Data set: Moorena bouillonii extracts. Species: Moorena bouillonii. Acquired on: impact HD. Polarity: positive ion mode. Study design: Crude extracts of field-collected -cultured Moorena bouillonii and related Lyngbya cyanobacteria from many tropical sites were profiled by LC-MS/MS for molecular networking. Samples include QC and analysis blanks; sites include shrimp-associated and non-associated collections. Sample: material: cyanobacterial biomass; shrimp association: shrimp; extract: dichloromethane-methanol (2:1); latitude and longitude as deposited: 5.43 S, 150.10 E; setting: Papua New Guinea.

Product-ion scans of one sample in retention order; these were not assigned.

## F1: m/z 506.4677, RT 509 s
++++ (>50%): 506.4693
+++ (20-50%): 434.3724
++ (5-20%): 435.3748
+ (<5%): 364.2921	436.3856	504.3067

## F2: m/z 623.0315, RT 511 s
++++ (>50%): 540.0032	623.0304
+++ (20-50%): 393.9634	477.9869	558.0142
++ (5-20%): 239.0738	289.9296	331.9435	351.9510	366.1825	395.9573	413.9712	415.9672	455.9837	457.9810	475.9912	541.0030	620.3862	621.3931
+ (<5%): 125.9647	269.9207	291.9282	479.2703

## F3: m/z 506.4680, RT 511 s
++++ (>50%): 506.4677
+++ (20-50%): 434.3724
++ (5-20%): 435.3780
+ (<5%): 235.1138	237.0910	306.2141	363.2420	436.3813	503.3696	503.4078

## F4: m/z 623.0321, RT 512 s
++++ (>50%): 540.0034	623.0310
+++ (20-50%): 393.9620	477.9856	558.0154
++ (5-20%): 239.0762	331.9417	351.9473	413.9695	415.9685	455.9821	457.9777	475.9905	541.0036	620.3879	621.3928
+ (<5%): 125.9655	289.9273	290.9140	291.9281	366.1841	416.9577	433.9789	478.9873	479.2650

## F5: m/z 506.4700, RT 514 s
++++ (>50%): 506.4684
++ (5-20%): 434.3719	435.3773
+ (<5%): 123.0149	209.0575	322.2408	379.3061	437.1903	445.2877	504.4388

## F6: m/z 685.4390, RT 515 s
++++ (>50%): 685.4429
+++ (20-50%): 617.5128
++ (5-20%): 123.0126	235.1183	249.0954	682.5994	682.6544	683.4331	683.5804

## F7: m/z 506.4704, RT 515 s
++++ (>50%): 506.4684
+++ (20-50%): 434.3744
++ (5-20%): 435.3752	504.4492
+ (<5%): 237.0939	364.2904	437.1875

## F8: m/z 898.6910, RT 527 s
++++ (>50%): 898.6906
+++ (20-50%): 540.2443
++ (5-20%): 539.2366	541.2467	602.3788	605.2365	895.5735
+ (<5%): 248.1114	362.1870	479.2770	489.2902	514.2085	542.2435	545.2193	591.2571	603.3772	606.2410	607.2599	615.2565	616.2696	617.2644	623.2431	623.2858	625.2716	642.2741	658.5029	894.5464	896.5720

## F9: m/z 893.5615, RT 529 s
++++ (>50%): 539.2408
+++ (20-50%): 540.2434	615.2579	893.5574
++ (5-20%): 541.2487	616.2614	635.2925
+ (<5%): 248.1097	532.2057	583.2299	584.2252	602.3861	611.2502	614.2534	617.2606	653.3040	890.5621

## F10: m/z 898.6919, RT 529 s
++++ (>50%): 898.6926
++ (5-20%): 540.2462	602.3755	895.5676
+ (<5%): 224.1477	248.1109	362.1920	366.1844	479.2753	489.2951	490.2950	539.2440	541.2578	542.2307	589.2407	591.2573	603.3792	605.2397	606.2438	607.2602	615.2629	616.2727	617.2613	623.2456	625.2620	658.4974	894.5611	896.5718

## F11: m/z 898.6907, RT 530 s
++++ (>50%): 898.6902
++ (5-20%): 540.2452
+ (<5%): 224.1449	248.1078	362.1846	366.1819	474.2829	479.2609	489.2904	517.3773	539.2431	541.2444	544.4225	591.2593	602.3741	603.3784	605.2402	606.2370	607.2531	616.2628	617.2545	623.2508	625.2730	658.5093	757.5676	785.6070	894.5751	895.5712

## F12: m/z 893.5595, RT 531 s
++++ (>50%): 539.2411
+++ (20-50%): 540.2437	615.2544	893.5590
++ (5-20%): 541.2490	602.3772	616.2574
+ (<5%): 248.1109	362.1843	479.2627	538.2281	583.2422	584.2358	612.2528	614.2506	617.2606	634.3007	635.2969	636.2935	653.2968	873.5219	890.5621	891.5630

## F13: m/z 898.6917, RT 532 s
++++ (>50%): 898.6899
++ (5-20%): 540.2413	602.3773
+ (<5%): 248.1100	249.1123	362.1846	363.1877	366.1859	479.2729	489.2922	539.2432	541.2395	591.2595	603.3822	605.2436	607.2526	615.2654	616.2633	617.2589	623.2706	656.2700	658.5023	659.5077	785.6041	879.5101	894.5602	895.5605	896.5779

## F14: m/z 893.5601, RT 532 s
++++ (>50%): 539.2397	893.5595
+++ (20-50%): 540.2424	615.2579
++ (5-20%): 541.2466	602.3836	616.2577
+ (<5%): 248.1120	362.1924	479.2709	489.2825	576.2706	583.2328	584.2362	611.2554	612.2527	614.2454	617.2626	634.3063	635.2863	653.2969	889.5433	890.5474	891.5497

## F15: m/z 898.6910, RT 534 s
++++ (>50%): 898.6906
+ (<5%): 224.1483	248.1091	362.1870	366.1814	475.2714	479.2707	480.2714	489.2848	490.2953	539.2400	540.2415	541.2454	544.4263	591.2560	602.3749	603.3876	605.2404	607.2549	616.2600	617.2632	655.2579	658.5099	757.5793	758.5772	771.5905	895.5640	896.5595

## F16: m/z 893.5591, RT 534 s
++++ (>50%): 539.2387
+++ (20-50%): 540.2432	615.2580	893.5615
++ (5-20%): 248.1110	541.2446	602.3786	616.2632	890.5491
+ (<5%): 362.1852	475.2749	489.2883	559.2803	583.2292	611.2464	614.2596	617.2634	633.3058	635.2938	653.2965	655.2576	891.5493

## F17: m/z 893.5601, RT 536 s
++++ (>50%): 539.2393
+++ (20-50%): 540.2416	615.2565	893.5645
++ (5-20%): 248.1124	362.1862	541.2429	616.2618
+ (<5%): 475.2770	479.2733	489.2871	538.2320	542.2335	559.2655	583.2119	602.3741	603.3790	617.2574	635.3002	653.3224	873.5225	890.5522	891.5322

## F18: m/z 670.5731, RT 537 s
++++ (>50%): 670.5745
+++ (20-50%): 374.2574
++ (5-20%): 283.2491	311.2832	375.2616	668.5621	668.6223
+ (<5%): 167.0468	197.0602	323.1435	650.5524	667.4018

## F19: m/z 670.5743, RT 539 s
++++ (>50%): 670.5742
+++ (20-50%): 374.2594
++ (5-20%): 311.2826	375.2632	668.5632	668.6198
+ (<5%): 123.0135	173.0393	193.0986	195.0798	283.2496	650.5548	667.5435

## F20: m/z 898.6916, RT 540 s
++++ (>50%): 898.6924
++ (5-20%): 602.3779
+ (<5%): 224.1477	239.0749	248.1108	362.1829	363.1887	366.1782	377.2336	475.2784	479.2728	489.2883	490.2899	540.2407	541.2405	544.4430	603.3818	617.2651	658.5023	659.5122	757.5716	785.6080	895.5678

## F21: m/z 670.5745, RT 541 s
++++ (>50%): 670.5763
+++ (20-50%): 374.2585
++ (5-20%): 311.2841	375.2627	668.5604	668.6202
+ (<5%): 86.0652	239.1043	248.1832	249.1857	283.2497	312.2883	380.2094	382.2043	390.2520	650.5459	667.4133	667.6218

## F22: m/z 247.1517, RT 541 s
++++ (>50%): 124.0604
++ (5-20%): 107.0319	125.0642	148.0624
+ (<5%): 83.0278	149.0690	165.0928	189.0956

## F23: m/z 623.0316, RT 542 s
++++ (>50%): 540.0033	623.0319
+++ (20-50%): 477.9868	558.0131
++ (5-20%): 289.9339	290.9162	331.9453	393.9615	413.9696	415.9634	455.9809	475.9881	541.0101	620.3872
+ (<5%): 125.9644	269.9194	351.9509	366.1814	373.9569	457.9778	478.9816	621.4022

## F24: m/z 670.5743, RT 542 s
++++ (>50%): 670.5764
+++ (20-50%): 374.2584
++ (5-20%): 283.2493	375.2599	668.5628
+ (<5%): 131.0266	158.9419	167.0446	284.2569	311.2867	376.2654	416.1933	650.5560	651.5645	668.4118

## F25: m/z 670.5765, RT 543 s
++++ (>50%): 670.5762
+++ (20-50%): 374.2583
++ (5-20%): 283.2479	375.2619	668.5628
+ (<5%): 158.9413	167.0462	248.1882	249.1884	311.2807	334.2233	338.2362	372.2433	380.2083	390.2546	397.1751	399.2602	650.5489	651.5565	668.6220

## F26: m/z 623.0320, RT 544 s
++++ (>50%): 540.0046	623.0336
+++ (20-50%): 393.9620	475.9913	477.9865	558.0150
++ (5-20%): 331.9418	349.9562	351.9534	353.9465	413.9710	415.9660	455.9801	541.0057
+ (<5%): 247.9198	289.9305	290.9152	291.9268	309.9393	352.9337	373.9576	411.9760	478.9874	620.5329

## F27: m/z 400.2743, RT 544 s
++++ (>50%): 400.2752
++ (5-20%): 158.9399

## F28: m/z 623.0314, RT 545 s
++++ (>50%): 540.0035	623.0303
+++ (20-50%): 475.9871	477.9850	558.0151
++ (5-20%): 289.9322	331.9428	333.9397	351.9502	393.9626	413.9706	415.9644	455.9824	457.9767	541.0085
+ (<5%): 353.9469	416.9491	620.3837

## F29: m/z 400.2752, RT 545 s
++++ (>50%): 400.2751
+ (<5%): 90.9459	123.0133

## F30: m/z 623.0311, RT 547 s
++++ (>50%): 540.0034	623.0325
+++ (20-50%): 393.9643	477.9862	558.0129
++ (5-20%): 289.9312	291.9255	331.9398	351.9489	413.9706	415.9646	455.9802	457.9781	475.9886	541.0078
+ (<5%): 287.9361	333.9362	353.9460	478.9794	620.5267

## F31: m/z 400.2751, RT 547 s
++++ (>50%): 400.2743
++ (5-20%): 90.9465	158.9426	226.9324
+ (<5%): 362.2454

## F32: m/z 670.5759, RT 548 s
++++ (>50%): 670.5750
+++ (20-50%): 374.2595
++ (5-20%): 375.2649
+ (<5%): 167.0436	248.1809	283.2527	284.2573	311.2845	334.2289	376.2591	380.2103	651.5488	668.5624	668.6229

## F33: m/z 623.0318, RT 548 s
++++ (>50%): 540.0021	623.0315
+++ (20-50%): 393.9641	477.9857	558.0151
++ (5-20%): 289.9323	331.9449	333.9410	351.9522	395.9581	413.9695	415.9674	455.9813	457.9795	475.9912	478.9824	541.0080
+ (<5%): 245.9246	290.9177	311.9338	353.9469	373.9542	559.0140

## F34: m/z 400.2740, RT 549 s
++++ (>50%): 400.2735
++ (5-20%): 90.9466	151.0877

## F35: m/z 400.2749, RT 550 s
++++ (>50%): 400.2748
++ (5-20%): 71.9480	196.9745	267.1068

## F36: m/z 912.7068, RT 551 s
++++ (>50%): 912.7050
++ (5-20%): 262.1305	616.3859
+ (<5%): 376.1981	617.3891	672.5153

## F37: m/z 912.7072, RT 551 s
++++ (>50%): 912.7080
++ (5-20%): 616.3994
+ (<5%): 106.9373	376.2041	479.2631	503.3033	639.2682	672.5213

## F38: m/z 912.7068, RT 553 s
++++ (>50%): 912.7077
++ (5-20%): 262.1241	616.3907
+ (<5%): 224.1487	226.9352	376.1934	479.2503	617.4012	639.2936	672.5155	757.5650

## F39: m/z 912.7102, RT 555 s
++++ (>50%): 912.7054
++ (5-20%): 262.1285	616.3870	639.2771
+ (<5%): 158.9415	263.1323	376.2022

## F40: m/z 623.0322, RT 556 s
++++ (>50%): 540.0041	623.0324
+++ (20-50%): 393.9638	455.9828	475.9900	477.9854	558.0165
++ (5-20%): 289.9314	331.9451	351.9506	413.9701	415.9656	541.0059
+ (<5%): 269.9240	274.9197	291.9267	329.9503	333.9408	353.9457	373.9552	391.9694	457.9806	478.9880	559.0166

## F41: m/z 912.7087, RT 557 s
++++ (>50%): 912.7052
++ (5-20%): 262.1299	616.3927
+ (<5%): 196.9764	376.2023	579.2510	605.2395	800.6171

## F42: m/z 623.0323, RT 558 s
++++ (>50%): 540.0043	623.0322
+++ (20-50%): 393.9638	477.9859	558.0141
++ (5-20%): 289.9314	331.9443	351.9507	353.9464	413.9691	415.9660	455.9831	457.9821	475.9900	541.0062
+ (<5%): 125.9654	269.9236	287.9340	290.9153	291.9252	329.9478	373.9567	395.9594	478.9818

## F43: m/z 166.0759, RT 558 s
++++ (>50%): 124.0603
++ (5-20%): 83.0286	107.0331	125.0637	148.0620
+ (<5%): 122.0430	123.0640

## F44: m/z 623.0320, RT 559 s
++++ (>50%): 540.0039	623.0315
+++ (20-50%): 393.9626	475.9893	477.9855	558.0143
++ (5-20%): 269.9247	289.9290	331.9427	351.9510	413.9708	415.9663	455.9821	457.9785	541.0061
+ (<5%): 125.9657	274.9194	290.9142	291.9265	311.9388	329.9500	333.9395	353.9466	373.9554	391.9676	478.9830	559.0164

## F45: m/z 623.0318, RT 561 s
++++ (>50%): 540.0040	623.0312
+++ (20-50%): 477.9850	558.0146
++ (5-20%): 289.9310	331.9441	351.9503	393.9630	413.9698	415.9665	455.9833	457.9770	475.9890	541.0062
+ (<5%): 269.9228	287.9353	290.9133	333.9399	395.9608

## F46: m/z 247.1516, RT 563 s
++++ (>50%): 124.0606
+++ (20-50%): 148.0628
++ (5-20%): 107.0312	165.0918
+ (<5%): 83.0286	125.0632	189.0938

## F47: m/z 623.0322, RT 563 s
++++ (>50%): 540.0030	623.0330
+++ (20-50%): 475.9890	477.9862	558.0159
++ (5-20%): 289.9313	331.9443	351.9512	393.9629	413.9701	415.9669	455.9821	541.0059
+ (<5%): 269.9234	329.9475	333.9411	373.9571	395.9589	457.9821	478.9849

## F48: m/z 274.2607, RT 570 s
++++ (>50%): 274.2601
++ (5-20%): 88.0446	102.0611	106.0560	124.0604	148.0629	149.0652	230.1210	254.2338	256.2487
+ (<5%): 152.0551

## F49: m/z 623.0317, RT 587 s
++++ (>50%): 540.0042	623.0319
+++ (20-50%): 393.9639	475.9892	477.9853	558.0151
++ (5-20%): 289.9312	331.9439	351.9508	413.9713	415.9668	455.9831	457.9788	541.0059
+ (<5%): 125.9654	269.9238	287.9365	333.9385	353.9471	373.9572	395.9588	478.9822

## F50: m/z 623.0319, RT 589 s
++++ (>50%): 540.0042	623.0316
+++ (20-50%): 475.9896	477.9853	558.0150
++ (5-20%): 289.9309	331.9440	351.9517	393.9636	413.9697	415.9662	455.9824	457.9779	541.0071
+ (<5%): 269.9228	353.9470	373.9573	395.9599	478.9822

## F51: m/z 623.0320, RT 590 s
++++ (>50%): 540.0040	623.0320
+++ (20-50%): 393.9642	475.9901	477.9852	558.0154
++ (5-20%): 269.9237	289.9314	331.9433	351.9516	413.9712	415.9669	455.9824	457.9786	541.0065
+ (<5%): 125.9657	291.9273	329.9485	333.9403	353.9468	373.9545	478.9831

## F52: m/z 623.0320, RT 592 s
++++ (>50%): 540.0038	623.0311
+++ (20-50%): 393.9625	475.9896	477.9855	558.0143
++ (5-20%): 289.9312	331.9436	351.9508	353.9471	413.9697	415.9661	455.9828	457.9797	541.0067
+ (<5%): 269.9231	287.9348	290.9155	291.9261	329.9480	333.9382	373.9573	395.9582	478.9862

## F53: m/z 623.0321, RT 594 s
++++ (>50%): 540.0038	623.0315
+++ (20-50%): 393.9637	475.9898	477.9854	558.0154
++ (5-20%): 269.9233	289.9314	331.9431	351.9520	413.9706	415.9665	455.9828	457.9793	541.0071
+ (<5%): 290.9156	291.9257	311.9369	329.9480	353.9457	373.9564	395.9591	478.9834
